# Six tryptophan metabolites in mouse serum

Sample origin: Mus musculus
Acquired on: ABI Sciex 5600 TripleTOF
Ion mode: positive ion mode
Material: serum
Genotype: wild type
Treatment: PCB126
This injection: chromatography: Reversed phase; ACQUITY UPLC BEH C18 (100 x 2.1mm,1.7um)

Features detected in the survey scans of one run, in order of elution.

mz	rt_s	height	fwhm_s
542.3257	1098	1.0e3	17
518.3218	1098	9.6e2	19
313.9053	1098	8.7e2	17
847.5509	1098	8.4e2	24
383.1790	1098	7.8e2	10
483.3552	1098	7.8e2	67
165.1279	1098	7.7e2	12
448.2950	1098	7.5e2	33
699.3364	1098	7.0e2	14
266.1736	1098	6.7e2	21
621.4144	1098	6.6e2	12
583.4055	1098	6.4e2	33
329.2490	1098	6.0e2	14
313.1609	1098	5.3e2	29
195.1026	1098	5.3e2	19
100.9565	1098	5.0e2	147
820.5389	1098	4.8e2	19
455.3077	1098	4.7e2	14
255.2126	1098	4.1e2	24
843.4966	1098	3.9e2	24
407.3124	1098	3.6e2	17
824.5771	1100	1.9e3	12
762.5086	1100	1.8e3	48
250.1786	1100	1.8e3	173
780.5541	1100	1.7e3	50
823.4705	1100	1.6e3	19
774.5639	1100	1.6e3	24
501.4873	1100	1.4e3	14
794.5314	1100	1.4e3	19
353.2355	1100	1.3e3	14
417.2430	1100	1.2e3	17
781.5037	1100	1.1e3	17
392.2307	1100	1.1e3	19
816.5702	1100	9.6e2	14
392.2899	1100	9.2e2	33
388.2522	1100	8.4e2	21
528.3768	1100	8.2e2	19
568.3375	1100	8.0e2	19
782.5226	1100	8.0e2	19
906.5699	1100	7.5e2	19
348.2042	1100	6.5e2	19
217.1051	1100	6.3e2	124
371.3161	1100	6.2e2	62
150.1277	1100	5.7e2	64
384.2963	1100	4.9e2	24
445.3247	1100	4.0e2	33
500.4841	1102	1.8e3	21
405.3734	1102	1.7e3	31
578.4196	1102	1.7e3	10
369.3521	1102	1.3e3	135
362.2687	1102	1.2e3	26
760.5219	1102	7.8e2	19
500.3813	1102	6.7e2	19
584.4726	1102	6.7e2	24
700.4593	1102	6.3e2	26
184.0730	1102	6.3e2	26
764.5162	1102	6.2e2	48
378.7428	1102	6.1e2	19
399.2532	1102	6.0e2	59
793.4514	1102	5.9e2	26
299.1489	1102	5.0e2	12
380.2431	1105	1.9e3	31
379.2841	1105	1.3e3	17
545.3868	1105	1.2e3	33
540.4490	1105	1.2e3	29
691.5378	1105	8.0e2	17
598.4316	1107	1.0e3	29
383.1857	1107	5.7e2	14
502.3806	1107	4.6e2	21
293.1960	1107	3.8e2	17
323.2586	1110	9.6e2	10
369.2994	1110	7.2e2	26
381.2041	1110	5.2e2	12
824.4742	1110	5.0e2	17
441.2975	1110	4.3e2	12
304.1768	1110	2.5e2	12
123.0975	1110	2.4e2	12
413.3249	1112	1.1e3	31
408.3687	1112	1.1e3	29
391.3428	1112	6.6e2	17
505.3369	1112	4.7e2	14
798.5307	1112	4.6e2	14
432.2786	1112	4.0e2	36
133.9296	1112	2.5e2	14
436.2552	1114	6.6e2	45
297.2788	1114	6.3e2	29
308.2955	1114	5.9e2	12
541.3941	1114	5.6e2	26
396.2628	1114	4.2e2	14
421.2318	1114	4.1e2	14
138.9765	1114	4.0e2	17
78.9989	1114	2.9e2	50
283.1754	1114	2.4e2	14
816.5403	1117	1.3e3	10
678.4718	1117	9.8e2	19
243.8841	1117	3.3e2	50
511.3564	1119	7.3e2	12
69.9932	1119	2.8e2	64
304.6655	1121	1.7e3	12
674.3084	1121	1.3e3	12
325.1774	1121	1.1e3	12
383.3323	1121	8.8e2	19
878.5452	1121	6.7e2	38
478.3311	1121	6.5e2	40
563.3906	1121	4.9e2	17
569.3881	1121	3.9e2	33
847.5566	1124	1.6e3	17
502.3293	1124	1.6e3	14
385.3476	1124	1.5e3	29
501.3775	1124	1.5e3	24
384.3371	1124	1.4e3	14
813.5442	1124	1.3e3	33
830.5628	1124	1.2e3	21
124.0868	1124	1.2e3	204
700.4539	1124	1.1e3	31
580.3625	1124	9.9e2	12
636.3584	1124	9.8e2	10
583.3252	1124	9.7e2	45
642.3690	1124	9.2e2	12
308.2045	1124	9.2e2	14
476.3091	1124	9.0e2	24
753.5178	1124	8.7e2	10
309.2272	1124	8.3e2	50
392.2302	1124	7.9e2	17
368.2676	1124	7.9e2	19
879.5398	1124	7.2e2	12
479.3312	1124	6.9e2	17
340.3577	1124	6.3e2	36
705.5810	1124	5.8e2	24
136.1122	1124	5.0e2	29
600.4320	1124	4.8e2	31
435.3728	1124	4.6e2	19
539.2777	1124	4.5e2	19
523.3650	1124	4.4e2	17
824.5679	1124	4.1e2	26
279.1825	1124	4.1e2	36
55.0083	1124	4.1e2	29
140.0680	1124	3.7e2	48
327.1797	1124	3.5e2	50
608.4644	1126	1.8e3	21
525.3680	1126	8.1e2	62
775.5622	1126	7.5e2	19
716.4249	1126	7.0e2	21
544.3383	1126	6.6e2	14
414.2675	1126	6.4e2	26
395.3669	1126	6.3e2	26
788.6049	1126	6.3e2	14
896.5616	1126	6.0e2	21
542.3919	1126	5.5e2	14
500.3803	1126	5.5e2	14
399.3095	1126	4.9e2	45
401.3427	1126	4.8e2	24
894.5445	1126	4.6e2	19
128.9605	1126	4.3e2	33
261.1324	1126	4.2e2	12
480.2806	1126	4.0e2	31
630.4505	1126	3.9e2	14
557.2905	1126	3.3e2	21
97.9997	1126	2.4e2	33
409.2814	1129	5.9e2	50
619.5012	1131	6.4e2	19
715.9213	1133	4.3e2	24
499.3264	1133	3.1e2	10
485.3593	1133	2.9e2	31
794.5338	1136	6.8e2	21
724.4568	1136	5.9e2	7
568.3409	1136	5.0e2	33
422.2568	1136	4.9e2	26
377.2293	1136	3.7e2	10
487.3635	1136	3.4e2	19
500.3365	1136	2.6e2	10
335.2188	1136	2.3e2	17
251.1841	1138	4.1e2	36
553.4031	1138	3.9e2	17
504.3243	1140	9.3e2	33
664.4528	1140	4.2e2	10
319.2646	1140	3.9e2	24
414.7610	1140	3.5e2	24
385.2609	1143	1.5e3	12
778.5390	1143	8.4e2	24
628.4999	1143	6.9e2	10
421.7554	1143	6.7e2	33
533.3640	1143	6.7e2	12
415.2545	1143	5.8e2	14
393.2968	1143	5.3e2	24
601.3362	1143	5.2e2	26
357.1902	1143	4.9e2	57
339.3266	1143	4.7e2	45
427.2761	1143	4.5e2	17
410.2800	1143	3.7e2	26
421.3626	1143	3.3e2	19
646.3057	1143	2.9e2	14
376.2754	1145	2.0e3	10
487.2977	1145	1.9e3	24
774.5618	1145	1.3e3	17
309.1320	1145	1.3e3	192
705.5560	1145	1.2e3	24
374.3269	1145	1.2e3	12
756.5526	1145	1.1e3	17
531.2655	1145	1.1e3	12
395.2674	1145	1.1e3	19
605.3090	1145	1.0e3	19
425.2764	1145	1.0e3	14
247.2424	1145	9.8e2	12
410.2128	1145	9.3e2	12
283.2643	1145	8.9e2	14
493.2493	1145	8.9e2	17
633.4560	1145	7.8e2	7
532.3547	1145	7.2e2	14
411.2706	1145	6.9e2	12
505.3333	1145	6.8e2	43
393.2628	1145	6.8e2	12
351.2385	1145	6.5e2	14
459.2559	1145	6.2e2	26
184.0585	1145	6.1e2	52
437.2384	1145	5.9e2	17
241.1057	1145	5.6e2	48
396.2628	1145	5.5e2	26
411.2156	1145	5.4e2	17
190.1387	1145	5.2e2	14
392.2879	1145	5.2e2	33
271.1153	1145	5.0e2	26
429.2487	1145	4.8e2	19
541.1766	1145	4.6e2	14
485.2303	1145	4.5e2	12
413.2213	1145	4.2e2	14
344.2770	1145	3.9e2	10
584.3300	1145	3.9e2	17
337.2758	1145	3.7e2	17
452.2230	1145	3.7e2	14
627.4311	1145	3.6e2	26
363.2904	1145	3.5e2	26
341.1597	1145	3.5e2	17
555.2933	1145	3.4e2	36
313.9059	1145	3.3e2	38
418.2490	1145	3.3e2	43
576.2685	1145	2.8e2	24
194.1186	1145	2.2e2	24
600.4030	1148	1.3e3	12
623.3197	1148	1.2e3	19
584.4721	1148	8.1e2	12
367.2698	1148	5.9e2	81
412.2887	1148	5.7e2	17
511.3490	1148	4.5e2	14
586.4128	1148	4.5e2	19
305.1579	1148	4.3e2	29
421.2312	1148	3.9e2	17
470.3324	1148	3.9e2	29
293.1972	1148	3.9e2	45
673.5341	1148	3.6e2	17
537.3727	1148	3.2e2	10
417.2091	1148	3.1e2	31
454.2961	1148	2.9e2	14
336.1320	1148	2.9e2	17
659.4800	1148	2.8e2	12
286.1357	1148	2.7e2	33
495.3180	1148	2.6e2	24
214.1148	1148	2.5e2	31
373.1850	1148	1.7e2	26
645.3012	1150	9.0e2	19
138.9739	1150	4.3e2	71
526.2945	1150	4.1e2	26
337.2244	1150	4.0e2	48
554.2877	1150	3.8e2	26
408.3094	1152	1.4e3	14
269.2480	1152	7.7e2	14
251.2376	1152	3.8e2	12
173.0788	1152	3.2e2	36
473.2701	1152	2.8e2	31
606.3159	1155	6.1e2	19
211.0946	1155	3.7e2	36
605.3878	1155	2.4e2	26
274.1711	1155	1.8e2	17
209.9339	1157	2.6e2	24
116.0705	1157	2.1e2	26
249.1857	1159	2.3e2	12
61.0397	1159	1.9e2	24
583.4085	1162	7.8e2	10
547.3450	1162	4.6e2	45
368.2734	1162	4.1e2	10
442.3382	1162	3.7e2	14
149.9880	1162	3.7e2	17
454.3054	1162	3.2e2	19
385.2212	1162	3.0e2	19
225.9120	1162	2.4e2	36
302.1656	1162	1.7e2	17
130.1585	1162	1.2e2	14
105.9543	1164	2.6e2	24
163.0772	1164	2.3e2	14
183.9636	1164	2.1e2	14
533.3292	1169	3.2e2	36
184.8851	1169	2.6e2	31
133.9268	1171	1.6e3	31
172.9561	1171	1.3e3	14
284.8344	1171	7.9e2	14
239.8898	1171	7.2e2	21
348.7858	1171	5.8e2	14
286.8310	1171	5.8e2	12
312.8300	1171	5.1e2	17
282.9108	1171	5.1e2	24
314.8258	1171	5.0e2	12
377.7878	1171	4.8e2	12
346.7898	1171	4.2e2	12
388.7315	1171	4.0e2	14
165.9817	1171	3.6e2	14
445.2420	1171	3.1e2	17
185.0787	1171	2.8e2	38
563.3820	1171	2.6e2	29
213.8888	1174	1.0e3	19
370.8356	1174	6.3e2	21
434.7135	1174	5.3e2	26
483.3540	1174	4.7e2	48
330.8149	1174	4.4e2	21
387.8138	1174	4.1e2	17
212.8812	1174	3.8e2	17
274.8586	1174	3.7e2	21
421.7943	1174	3.4e2	10
503.3189	1174	3.3e2	33
362.7920	1174	3.0e2	24
391.7848	1174	2.8e2	17
240.8901	1174	2.6e2	29
371.3189	1174	2.1e2	26
126.9696	1176	9.2e2	24
172.9769	1176	8.3e2	24
104.9578	1176	6.0e2	24
512.8230	1176	3.4e2	12
71.4886	1176	2.2e2	26
358.8119	1178	7.2e2	31
420.7882	1178	6.3e2	17
525.7147	1178	5.4e2	19
382.7862	1178	3.6e2	21
260.8903	1178	2.6e2	14
513.8186	1181	9.2e2	19
120.9685	1181	9.2e2	26
90.4894	1181	8.3e2	24
260.8708	1181	6.7e2	17
470.6891	1181	4.7e2	21
407.7980	1181	3.2e2	12
597.6415	1183	9.3e2	10
256.8914	1183	8.2e2	29
334.7878	1183	7.3e2	14
279.8576	1183	7.1e2	26
361.7966	1183	6.8e2	17
236.8340	1183	6.1e2	26
318.7943	1183	6.0e2	19
588.6257	1183	5.7e2	14
396.7638	1183	4.7e2	26
95.9527	1183	4.6e2	29
569.6514	1183	4.3e2	12
482.7167	1183	4.2e2	19
451.7168	1183	4.2e2	14
172.8622	1183	3.7e2	31
252.8733	1183	3.0e2	19
354.7683	1183	2.9e2	10
402.7660	1183	2.9e2	12
282.3371	1183	2.7e2	17
276.3234	1183	2.5e2	14
98.4484	1183	2.4e2	21
495.8142	1183	2.4e2	12
79.9422	1183	2.4e2	29
82.9396	1183	1.9e2	21
281.8344	1183	1.8e2	19
247.8928	1183	1.8e2	26
492.7402	1186	8.8e2	29
380.7928	1186	8.8e2	21
244.8682	1186	5.1e2	21
426.7941	1186	4.0e2	14
370.7649	1186	3.6e2	21
435.7177	1186	3.4e2	21
223.8726	1186	3.3e2	17
238.3725	1186	3.3e2	17
189.8643	1186	1.7e2	31
478.7215	1188	3.7e2	17
97.9332	1190	2.8e2	26
140.0680	1193	4.8e2	19
